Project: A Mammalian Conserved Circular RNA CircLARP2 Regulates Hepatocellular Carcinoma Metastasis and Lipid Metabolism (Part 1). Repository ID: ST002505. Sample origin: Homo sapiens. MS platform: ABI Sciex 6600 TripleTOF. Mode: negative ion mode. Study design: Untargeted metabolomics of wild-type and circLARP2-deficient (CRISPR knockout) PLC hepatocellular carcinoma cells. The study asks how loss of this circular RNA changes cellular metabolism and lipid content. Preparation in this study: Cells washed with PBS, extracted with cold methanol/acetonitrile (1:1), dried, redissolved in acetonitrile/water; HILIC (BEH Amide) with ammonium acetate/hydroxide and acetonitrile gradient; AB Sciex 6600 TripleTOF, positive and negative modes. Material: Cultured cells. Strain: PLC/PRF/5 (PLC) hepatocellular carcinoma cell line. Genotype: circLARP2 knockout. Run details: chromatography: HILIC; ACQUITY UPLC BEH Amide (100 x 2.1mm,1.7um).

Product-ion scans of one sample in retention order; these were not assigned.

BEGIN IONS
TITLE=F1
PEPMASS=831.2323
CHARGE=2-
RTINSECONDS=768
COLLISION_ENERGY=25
168.0430 4
771.6413 100
END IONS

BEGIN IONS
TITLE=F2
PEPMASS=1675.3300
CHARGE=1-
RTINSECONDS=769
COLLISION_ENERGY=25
76.7528 9
78.9581 16
168.0429 25
281.2489 26
301.9473 25
771.6384 55
772.6427 95
773.6451 49
797.6531 54
798.5069 15
798.6567 100
799.6577 55
800.6279 11
1326.9598 10
END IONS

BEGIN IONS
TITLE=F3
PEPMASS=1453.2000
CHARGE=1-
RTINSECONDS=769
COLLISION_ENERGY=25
144.0049 42
363.4152 50
434.8317 55
519.6158 46
772.6564 67
797.6628 90
798.6696 100
END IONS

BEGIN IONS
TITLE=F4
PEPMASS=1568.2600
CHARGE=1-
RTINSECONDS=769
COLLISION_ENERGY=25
301.9509 4
307.2661 8
309.2815 4
335.2968 100
336.3005 32
436.2836 3
754.5787 24
755.5809 24
780.5947 6
781.6021 9
END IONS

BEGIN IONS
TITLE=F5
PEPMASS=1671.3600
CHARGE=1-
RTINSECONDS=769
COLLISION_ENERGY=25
78.9582 11
168.0429 16
771.6429 4
772.6456 4
797.6573 100
798.6608 99
824.6734 4
END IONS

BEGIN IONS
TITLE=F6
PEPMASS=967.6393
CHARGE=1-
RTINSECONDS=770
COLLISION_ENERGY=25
112.9849 100
180.9730 11
771.6382 10
END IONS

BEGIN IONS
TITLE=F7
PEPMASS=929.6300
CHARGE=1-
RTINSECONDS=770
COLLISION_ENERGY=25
112.9849 100
113.9873 5
281.2511 6
284.9697 5
301.9024 9
630.3448 5
END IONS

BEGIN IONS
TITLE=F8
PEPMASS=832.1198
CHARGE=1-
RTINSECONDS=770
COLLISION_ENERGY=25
78.9582 12
168.0429 34
771.6413 100
772.6451 62
END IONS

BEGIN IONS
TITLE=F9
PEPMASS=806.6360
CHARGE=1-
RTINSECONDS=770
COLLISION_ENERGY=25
255.2337 100
256.2389 8
269.2494 48
281.2506 18
282.2542 15
283.2623 9
329.2488 61
357.2789 9
494.3624 9
746.6015 50
END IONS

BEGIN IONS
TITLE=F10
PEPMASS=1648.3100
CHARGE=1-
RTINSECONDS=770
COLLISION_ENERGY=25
78.9581 13
168.0429 16
180.3819 4
281.2504 13
301.9531 6
541.4084 4
771.6406 100
771.7993 6
772.6448 95
773.6474 10
798.6589 11
799.6648 6
800.6346 11
801.6328 6
END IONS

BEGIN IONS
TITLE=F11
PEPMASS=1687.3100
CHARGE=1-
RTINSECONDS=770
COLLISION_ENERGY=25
78.9584 3
82.6175 3
88.1185 3
112.9849 100
299.2352 4
418.0372 4
479.7612 4
676.6673 4
771.6440 24
772.6439 21
END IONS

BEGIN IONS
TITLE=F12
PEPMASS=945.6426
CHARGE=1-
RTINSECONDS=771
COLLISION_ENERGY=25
76.8905 8
89.0236 62
100.9335 8
101.0237 48
113.0237 39
115.9202 35
119.0346 21
130.9836 28
158.9774 100
161.0454 21
179.0562 19
441.8984 8
621.6050 21
783.6525 20
END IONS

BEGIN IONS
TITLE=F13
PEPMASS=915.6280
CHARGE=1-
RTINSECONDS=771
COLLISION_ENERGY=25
102.9561 100
128.9587 35
282.2542 35
364.3316 23
365.3315 20
458.2806 15
771.6437 89
855.6656 36
END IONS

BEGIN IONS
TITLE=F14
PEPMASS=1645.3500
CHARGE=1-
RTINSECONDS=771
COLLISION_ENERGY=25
78.9582 21
168.0427 28
771.6421 96
772.6453 83
797.6564 100
798.6603 99
END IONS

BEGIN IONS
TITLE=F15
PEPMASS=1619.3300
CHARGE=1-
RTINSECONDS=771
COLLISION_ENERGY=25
78.9581 6
168.0425 14
771.6414 100
772.6450 90
END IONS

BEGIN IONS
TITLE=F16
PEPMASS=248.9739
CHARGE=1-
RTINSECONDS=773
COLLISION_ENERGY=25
112.9849 13
129.0423 1
248.9740 100
END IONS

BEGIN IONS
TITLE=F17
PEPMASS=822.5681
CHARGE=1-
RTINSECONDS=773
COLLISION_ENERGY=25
140.0117 6
168.0433 10
277.2167 4
279.2343 14
281.2501 6
305.2491 40
307.2647 26
309.2800 7
335.2968 100
335.3404 6
337.3137 13
436.2837 10
754.5795 42
772.6441 51
END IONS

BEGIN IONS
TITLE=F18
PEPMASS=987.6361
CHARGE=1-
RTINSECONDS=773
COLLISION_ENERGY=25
118.9655 4
146.9607 28
174.9559 100
END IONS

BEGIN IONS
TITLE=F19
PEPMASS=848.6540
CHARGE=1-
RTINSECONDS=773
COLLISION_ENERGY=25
78.9582 11
168.0428 28
287.1982 5
303.2349 12
331.2646 6
333.2817 5
335.2970 86
361.3106 6
635.6619 6
768.8539 5
771.6404 12
780.5936 27
797.6626 6
798.6620 100
END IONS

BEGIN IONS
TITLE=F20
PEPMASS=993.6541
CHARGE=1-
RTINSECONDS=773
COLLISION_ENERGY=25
112.9849 100
180.9729 12
797.6581 11
END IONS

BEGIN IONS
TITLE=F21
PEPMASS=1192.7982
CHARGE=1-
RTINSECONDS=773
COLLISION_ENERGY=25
89.0233 73
101.0235 70
113.0235 35
119.0346 35
143.0345 54
161.0452 76
179.0564 84
190.0510 17
221.0669 57
263.0786 23
299.7370 18
691.8987 19
822.6753 47
1146.7854 100
END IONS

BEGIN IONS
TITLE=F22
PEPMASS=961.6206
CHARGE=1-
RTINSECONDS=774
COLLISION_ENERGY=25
89.8996 3
105.9032 4
124.9277 3
135.9325 3
146.9608 25
174.9560 100
252.8931 3
534.5369 4
END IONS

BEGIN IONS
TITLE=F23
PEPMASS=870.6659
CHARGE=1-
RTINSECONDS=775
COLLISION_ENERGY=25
78.9582 15
152.9960 31
281.2499 17
283.2658 11
305.2502 100
333.2806 41
335.2981 17
361.3139 6
365.3446 34
417.2446 6
501.3356 26
519.3442 7
783.5946 31
810.6430 65
END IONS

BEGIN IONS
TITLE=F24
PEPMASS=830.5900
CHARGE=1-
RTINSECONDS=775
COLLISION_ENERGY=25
168.0427 6
253.2192 3
255.2313 3
267.2351 5
281.2496 100
281.7075 3
295.2650 4
309.2813 8
323.2963 4
355.2653 18
492.3438 4
770.5844 29
771.6406 9
END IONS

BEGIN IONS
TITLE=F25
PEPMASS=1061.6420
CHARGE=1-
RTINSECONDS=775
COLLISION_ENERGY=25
112.9850 100
173.2227 3
180.9730 10
199.9458 4
248.9616 8
461.7465 4
473.1116 3
719.7733 4
END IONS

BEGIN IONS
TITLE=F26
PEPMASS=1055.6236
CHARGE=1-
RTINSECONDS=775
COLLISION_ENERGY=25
103.1374 3
146.9606 10
174.9560 100
242.9437 14
418.7651 3
500.5180 4
717.6644 3
826.6541 3
875.9210 4
END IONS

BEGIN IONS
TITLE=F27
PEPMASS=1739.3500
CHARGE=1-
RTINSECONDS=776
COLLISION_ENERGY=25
78.9582 3
112.9849 100
797.6588 25
798.6616 23
END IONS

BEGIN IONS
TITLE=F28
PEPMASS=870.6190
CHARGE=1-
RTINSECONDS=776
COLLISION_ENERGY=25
78.9581 14
152.9952 28
281.2499 14
283.2653 7
305.2493 100
333.2812 60
335.2962 15
365.3437 30
501.3356 13
519.3483 7
522.3971 8
783.5904 30
810.6439 67
870.6222 7
END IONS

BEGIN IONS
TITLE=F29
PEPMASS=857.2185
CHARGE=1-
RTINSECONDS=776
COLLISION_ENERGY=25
78.9581 5
168.0429 17
797.6571 100
END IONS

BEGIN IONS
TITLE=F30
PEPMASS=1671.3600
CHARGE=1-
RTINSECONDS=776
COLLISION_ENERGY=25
78.9583 12
168.0429 13
797.6575 97
798.6606 100
799.6581 3
END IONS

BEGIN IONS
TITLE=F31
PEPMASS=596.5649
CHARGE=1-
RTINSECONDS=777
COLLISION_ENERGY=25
287.3069 100
403.4475 95
434.7215 100
523.2967 97
END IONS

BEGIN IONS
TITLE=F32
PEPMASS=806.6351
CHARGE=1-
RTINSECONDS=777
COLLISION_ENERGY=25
133.8571 6
195.7949 6
208.1286 6
255.2333 100
256.2366 8
269.2495 31
281.2496 23
282.2534 18
283.2604 8
326.9987 6
329.2523 10
361.3123 43
361.3556 7
746.6094 56
END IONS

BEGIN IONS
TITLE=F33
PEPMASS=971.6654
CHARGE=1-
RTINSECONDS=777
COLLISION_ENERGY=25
86.0202 5
89.0235 31
101.0233 29
113.0235 19
115.9201 30
119.0343 12
130.9832 31
143.0341 8
158.9774 100
179.0560 17
232.8138 6
611.6943 6
647.6182 10
719.4020 6
END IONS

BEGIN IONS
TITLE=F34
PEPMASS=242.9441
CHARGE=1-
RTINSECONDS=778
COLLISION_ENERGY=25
146.9608 24
174.9559 100
END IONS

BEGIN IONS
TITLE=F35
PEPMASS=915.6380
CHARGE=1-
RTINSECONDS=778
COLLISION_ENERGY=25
102.9561 100
125.9967 5
147.9192 4
147.9343 4
280.2368 6
281.2479 5
336.3001 5
711.6295 4
771.6473 5
797.6577 11
855.6476 6
END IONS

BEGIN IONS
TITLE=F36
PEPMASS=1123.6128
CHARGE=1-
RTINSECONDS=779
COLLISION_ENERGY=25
89.0235 9
101.0239 9
113.0238 7
143.0349 7
146.9604 10
149.1806 6
174.9559 100
242.9433 42
325.2915 6
347.7885 6
359.8377 6
END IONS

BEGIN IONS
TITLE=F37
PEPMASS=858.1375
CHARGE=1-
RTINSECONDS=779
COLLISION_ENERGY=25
78.9581 13
168.0428 35
797.6572 100
798.6613 50
END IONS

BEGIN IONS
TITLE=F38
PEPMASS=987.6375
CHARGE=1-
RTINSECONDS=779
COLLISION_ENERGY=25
112.9851 4
146.9608 30
174.9560 100
END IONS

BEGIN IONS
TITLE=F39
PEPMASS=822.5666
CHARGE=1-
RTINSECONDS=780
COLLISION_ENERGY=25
279.2346 6
303.2343 11
305.2508 9
307.2653 100
335.2973 16
436.2886 3
446.3085 4
464.3188 11
754.5781 37
772.6450 7
END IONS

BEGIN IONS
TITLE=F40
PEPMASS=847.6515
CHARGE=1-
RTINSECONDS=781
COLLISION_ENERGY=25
78.9583 8
151.9946 3
168.0430 15
685.8376 3
797.6572 100
END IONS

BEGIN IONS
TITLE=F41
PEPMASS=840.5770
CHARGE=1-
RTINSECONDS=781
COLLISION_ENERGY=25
281.2491 8
283.2655 34
309.2809 100
480.3107 4
772.5885 37
END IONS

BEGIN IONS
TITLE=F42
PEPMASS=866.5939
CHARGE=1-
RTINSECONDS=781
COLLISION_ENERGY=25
78.9583 7
98.0945 5
152.9960 7
203.1877 6
217.8524 6
253.2178 11
281.2491 100
309.2805 81
337.3128 48
368.1788 5
403.8432 5
470.1970 6
798.6032 57
866.5926 24
END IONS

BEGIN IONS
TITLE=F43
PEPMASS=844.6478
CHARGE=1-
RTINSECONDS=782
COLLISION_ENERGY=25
78.9581 34
152.9956 72
253.2185 21
279.2339 23
281.2502 43
283.2657 20
307.2654 35
335.2962 88
339.3277 66
367.3603 39
475.3236 42
757.5782 87
784.6302 74
844.6384 100
END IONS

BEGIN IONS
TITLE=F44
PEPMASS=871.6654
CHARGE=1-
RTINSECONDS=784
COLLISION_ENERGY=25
78.9582 6
168.0431 18
305.2505 4
811.6724 100
END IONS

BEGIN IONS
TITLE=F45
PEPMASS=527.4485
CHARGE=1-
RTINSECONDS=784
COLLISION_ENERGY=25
150.0980 1
226.8939 1
243.0303 1
479.3031 1
527.4489 100
END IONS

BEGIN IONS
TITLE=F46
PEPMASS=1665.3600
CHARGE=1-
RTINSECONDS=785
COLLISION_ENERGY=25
89.0236 38
101.0237 37
113.0236 19
119.0347 32
179.0562 14
218.2780 10
327.4346 9
350.9710 9
364.3633 10
539.9477 9
646.6146 55
647.6179 37
808.6735 100
809.6720 77
END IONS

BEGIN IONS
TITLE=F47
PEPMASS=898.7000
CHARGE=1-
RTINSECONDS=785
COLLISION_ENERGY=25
89.0236 100
112.9849 8
END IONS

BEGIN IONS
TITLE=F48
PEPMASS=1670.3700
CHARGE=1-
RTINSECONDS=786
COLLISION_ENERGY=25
78.9583 9
168.0432 10
283.2677 3
797.6550 8
798.6640 7
799.6730 100
800.6759 92
1275.2025 3
END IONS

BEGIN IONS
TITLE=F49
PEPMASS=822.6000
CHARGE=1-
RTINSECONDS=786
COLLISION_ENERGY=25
140.0114 4
259.2437 8
303.2339 100
339.3279 40
536.3710 6
822.6053 18
END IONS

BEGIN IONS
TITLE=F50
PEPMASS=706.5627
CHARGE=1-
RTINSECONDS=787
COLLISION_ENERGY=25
87.0083 5
112.9849 100
137.8263 4
301.9021 8
475.3156 4
END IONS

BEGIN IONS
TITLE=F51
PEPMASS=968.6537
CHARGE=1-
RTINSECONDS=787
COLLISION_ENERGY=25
79.0307 5
97.9780 6
100.9330 16
100.9508 5
110.0690 6
115.9201 100
116.8428 5
158.9749 79
159.8936 5
418.9201 6
440.8107 5
458.9617 6
814.8388 6
910.1818 7
END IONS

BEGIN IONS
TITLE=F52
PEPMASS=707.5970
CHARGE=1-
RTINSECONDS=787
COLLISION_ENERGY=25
112.9849 100
115.9463 10
217.8376 12
352.1472 12
END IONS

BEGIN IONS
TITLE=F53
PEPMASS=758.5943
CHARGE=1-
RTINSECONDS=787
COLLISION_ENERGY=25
112.9849 100
151.0701 3
281.2493 28
295.2674 3
309.2817 4
END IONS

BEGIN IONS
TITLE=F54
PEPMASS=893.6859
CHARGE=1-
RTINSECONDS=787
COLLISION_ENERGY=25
82.9533 53
84.0083 100
84.9495 31
89.0238 59
101.0236 46
113.0238 29
119.9885 36
301.9030 55
320.3308 31
548.1666 34
646.6147 54
808.6720 50
END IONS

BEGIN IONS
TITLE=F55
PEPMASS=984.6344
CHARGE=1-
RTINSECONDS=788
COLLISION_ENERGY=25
89.0237 57
101.0236 42
113.0237 40
118.9650 11
119.0342 19
143.0344 12
146.9611 43
161.0455 20
174.9559 100
179.0556 23
301.9523 18
660.6331 30
797.9960 10
822.6868 12
END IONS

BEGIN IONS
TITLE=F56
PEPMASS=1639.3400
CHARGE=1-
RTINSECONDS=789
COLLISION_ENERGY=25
89.0235 92
101.0237 85
119.0346 59
370.4381 36
620.6085 42
621.6078 47
646.6193 53
647.6262 51
782.4979 39
782.6566 66
783.6556 100
808.6698 89
809.6750 94
1215.2009 43
END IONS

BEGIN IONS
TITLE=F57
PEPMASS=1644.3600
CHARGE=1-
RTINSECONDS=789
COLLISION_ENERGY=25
78.9582 9
104.7118 5
130.8163 5
141.9456 5
168.0431 17
349.1426 4
773.6566 15
774.6614 22
799.6729 98
800.6771 100
1057.4885 5
END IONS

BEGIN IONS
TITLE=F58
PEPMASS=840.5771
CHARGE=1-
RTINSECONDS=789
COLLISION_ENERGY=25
99.9572 5
123.0719 4
140.0117 5
167.2009 4
253.2183 15
271.1654 4
281.2496 100
283.2653 6
309.2801 37
311.2980 28
337.3116 10
503.2320 5
508.3454 7
772.5900 54
END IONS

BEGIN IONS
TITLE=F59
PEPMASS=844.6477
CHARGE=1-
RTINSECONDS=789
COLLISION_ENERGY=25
78.9583 13
152.9950 26
281.2498 25
307.2655 10
309.2804 73
335.2973 35
337.3128 100
339.3282 23
367.3603 19
475.3224 17
503.3573 14
757.5788 39
784.6251 89
844.6537 50
END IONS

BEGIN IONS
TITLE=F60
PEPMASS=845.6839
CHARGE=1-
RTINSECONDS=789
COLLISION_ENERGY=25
78.9582 6
168.0428 18
309.2819 4
310.2867 3
337.3124 6
338.3175 4
785.6558 100
END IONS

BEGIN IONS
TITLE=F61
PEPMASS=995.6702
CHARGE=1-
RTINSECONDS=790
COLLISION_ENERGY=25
112.9849 100
155.0075 3
180.9733 10
381.3987 3
799.6716 13
END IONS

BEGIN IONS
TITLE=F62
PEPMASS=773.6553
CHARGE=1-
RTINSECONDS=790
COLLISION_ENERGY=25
78.9582 15
126.9043 4
168.0429 42
253.2174 5
254.2212 3
281.2495 22
282.2527 15
283.2646 3
284.2704 2
309.2808 6
310.2845 6
311.2967 6
312.3005 4
773.6595 100
END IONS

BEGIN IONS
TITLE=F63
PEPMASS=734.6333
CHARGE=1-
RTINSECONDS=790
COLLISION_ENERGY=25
89.0236 100
112.9847 5
END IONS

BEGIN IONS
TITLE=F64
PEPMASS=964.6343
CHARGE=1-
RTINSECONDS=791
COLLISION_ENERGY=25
112.9850 100
146.9602 4
170.1010 4
174.9559 13
180.9732 11
216.8163 3
687.4798 4
804.6274 6
830.4637 4
END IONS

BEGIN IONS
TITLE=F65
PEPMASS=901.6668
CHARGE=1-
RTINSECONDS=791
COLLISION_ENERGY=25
112.9849 100
281.2513 4
301.9471 4
773.6561 12
841.6500 6
END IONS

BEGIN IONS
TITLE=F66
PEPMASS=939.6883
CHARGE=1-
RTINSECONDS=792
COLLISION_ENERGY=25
112.9849 100
305.2498 6
306.2543 6
701.5542 3
811.6787 11
879.6722 5
END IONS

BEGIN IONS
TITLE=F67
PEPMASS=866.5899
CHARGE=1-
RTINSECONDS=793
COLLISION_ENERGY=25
118.9656 6
202.9882 5
207.1832 5
253.2180 8
281.2495 59
283.2341 4
283.2652 30
309.2814 8
335.2965 100
337.3121 37
365.3424 5
534.3481 5
798.6019 46
866.5899 14
END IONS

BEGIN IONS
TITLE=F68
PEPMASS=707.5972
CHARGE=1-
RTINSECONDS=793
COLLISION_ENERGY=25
196.1617 54
301.9543 100
482.3569 59
END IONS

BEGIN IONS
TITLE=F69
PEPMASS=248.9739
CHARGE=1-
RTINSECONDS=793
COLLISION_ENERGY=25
112.9849 26
180.9120 1
248.9739 100
END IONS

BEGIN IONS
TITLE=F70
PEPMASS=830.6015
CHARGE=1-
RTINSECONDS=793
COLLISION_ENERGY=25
89.0236 49
101.0236 45
102.0271 8
113.0238 24
119.0343 35
161.0456 8
179.0557 13
281.2495 74
327.2358 16
620.5988 12
621.6047 19
622.6075 72
770.5776 21
784.6610 100
END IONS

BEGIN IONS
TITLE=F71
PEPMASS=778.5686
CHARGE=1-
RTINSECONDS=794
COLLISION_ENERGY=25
100.9327 29
115.9200 100
158.9756 88
255.2333 55
288.6866 15
301.9506 18
616.3770 17
718.5501 22
753.6418 16
END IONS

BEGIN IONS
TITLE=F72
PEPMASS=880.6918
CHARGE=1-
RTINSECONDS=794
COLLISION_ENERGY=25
89.0236 90
96.9600 40
96.9684 43
101.0236 75
113.0237 32
119.0335 34
303.2356 34
589.0081 29
672.6364 86
834.6919 100
END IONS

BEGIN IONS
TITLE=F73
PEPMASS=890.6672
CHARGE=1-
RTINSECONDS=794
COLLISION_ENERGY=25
203.9866 4
229.1964 7
271.7931 4
275.9426 4
283.2444 37
303.2341 21
327.2337 100
339.3263 7
520.4175 8
750.6135 4
822.5955 7
830.6427 26
END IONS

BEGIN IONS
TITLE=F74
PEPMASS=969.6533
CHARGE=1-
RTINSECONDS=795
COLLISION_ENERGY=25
80.0290 4
112.9849 100
115.9201 5
180.9722 9
353.6947 5
701.6232 6
773.6563 6
END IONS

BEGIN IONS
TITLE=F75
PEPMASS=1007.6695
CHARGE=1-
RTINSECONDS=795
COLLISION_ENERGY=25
89.0235 13
101.0236 8
112.9849 100
113.0234 7
119.0347 7
166.9221 4
179.0566 7
180.9731 11
301.9526 4
783.6069 4
799.6934 4
811.6683 11
961.7360 22
983.6674 4
END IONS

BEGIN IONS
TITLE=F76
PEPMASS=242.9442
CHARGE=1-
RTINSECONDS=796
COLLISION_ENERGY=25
146.9607 23
174.9559 100
END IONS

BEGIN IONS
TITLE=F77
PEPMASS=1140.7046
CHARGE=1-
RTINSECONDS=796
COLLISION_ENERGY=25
109.9241 6
112.9850 100
180.9729 9
217.8398 9
511.2050 8
958.7116 12
END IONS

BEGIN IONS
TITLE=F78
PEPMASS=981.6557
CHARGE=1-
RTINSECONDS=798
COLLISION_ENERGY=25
112.9849 100
180.9731 11
785.6539 9
END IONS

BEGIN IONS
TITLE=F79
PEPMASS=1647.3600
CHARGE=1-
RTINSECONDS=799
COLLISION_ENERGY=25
78.9581 8
168.0432 13
785.6570 100
786.6602 97
787.6552 7
END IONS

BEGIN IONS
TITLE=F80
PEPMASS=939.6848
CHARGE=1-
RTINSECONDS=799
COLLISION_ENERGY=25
112.9849 100
305.2489 5
306.2529 4
365.3484 3
811.6689 7
879.6797 4
END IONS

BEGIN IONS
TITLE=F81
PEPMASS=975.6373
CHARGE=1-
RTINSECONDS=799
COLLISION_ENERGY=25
146.9608 28
174.9559 100
END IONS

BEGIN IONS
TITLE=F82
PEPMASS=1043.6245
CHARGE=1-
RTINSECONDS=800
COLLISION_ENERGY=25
146.9604 10
174.9559 100
242.9438 10
END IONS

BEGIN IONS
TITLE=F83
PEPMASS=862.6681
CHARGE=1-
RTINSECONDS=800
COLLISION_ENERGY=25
86.9416 15
168.0430 37
202.0434 18
241.9835 14
273.2227 15
283.7967 16
335.2978 20
357.2794 18
785.6520 100
802.6822 75
812.6738 45
862.6687 48
END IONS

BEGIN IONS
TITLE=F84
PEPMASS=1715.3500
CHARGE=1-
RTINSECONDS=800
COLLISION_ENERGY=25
112.9849 100
113.9883 3
785.6606 19
786.6604 23
1077.9432 4
1597.9547 4
END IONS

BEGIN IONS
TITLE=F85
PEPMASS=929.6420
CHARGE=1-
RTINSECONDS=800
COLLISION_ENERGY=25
102.9565 20
112.9851 29
128.9586 33
168.0433 22
248.7484 14
609.3118 15
785.6522 100
END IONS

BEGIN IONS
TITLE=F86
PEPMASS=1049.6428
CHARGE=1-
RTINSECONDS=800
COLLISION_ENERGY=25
112.9849 100
180.9737 13
248.9617 8
493.3039 3
END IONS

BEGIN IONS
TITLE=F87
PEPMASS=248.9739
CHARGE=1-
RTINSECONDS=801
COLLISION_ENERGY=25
103.1176 1
110.1176 1
112.9849 18
180.9108 1
248.9739 100
END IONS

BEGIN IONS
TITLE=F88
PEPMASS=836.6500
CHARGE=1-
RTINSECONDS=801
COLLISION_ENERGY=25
78.9584 8
168.0433 18
196.2527 3
281.2521 5
291.2329 6
301.9494 7
305.2491 5
321.2812 33
331.2629 4
335.2968 19
363.3279 17
768.5968 17
776.6748 4
786.6609 100
END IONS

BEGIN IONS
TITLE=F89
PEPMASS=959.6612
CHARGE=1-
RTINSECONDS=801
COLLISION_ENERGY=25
89.0237 30
97.0466 6
100.9332 7
101.0237 19
113.0237 18
115.9199 39
119.0344 10
130.9830 28
143.0349 10
158.9771 100
161.0452 11
179.0562 12
635.6196 10
797.6652 7
END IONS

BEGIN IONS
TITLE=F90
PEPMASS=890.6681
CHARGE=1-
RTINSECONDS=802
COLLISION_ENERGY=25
78.9581 12
89.0236 12
283.2434 40
301.9503 19
327.2346 100
449.0216 10
474.3519 9
786.6552 11
830.6485 31
END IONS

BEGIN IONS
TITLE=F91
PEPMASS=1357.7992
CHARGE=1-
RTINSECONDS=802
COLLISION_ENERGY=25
90.9076 21
112.9849 43
138.0840 22
154.8397 22
163.0326 23
380.9693 26
526.9239 24
972.7343 34
1175.8146 100
END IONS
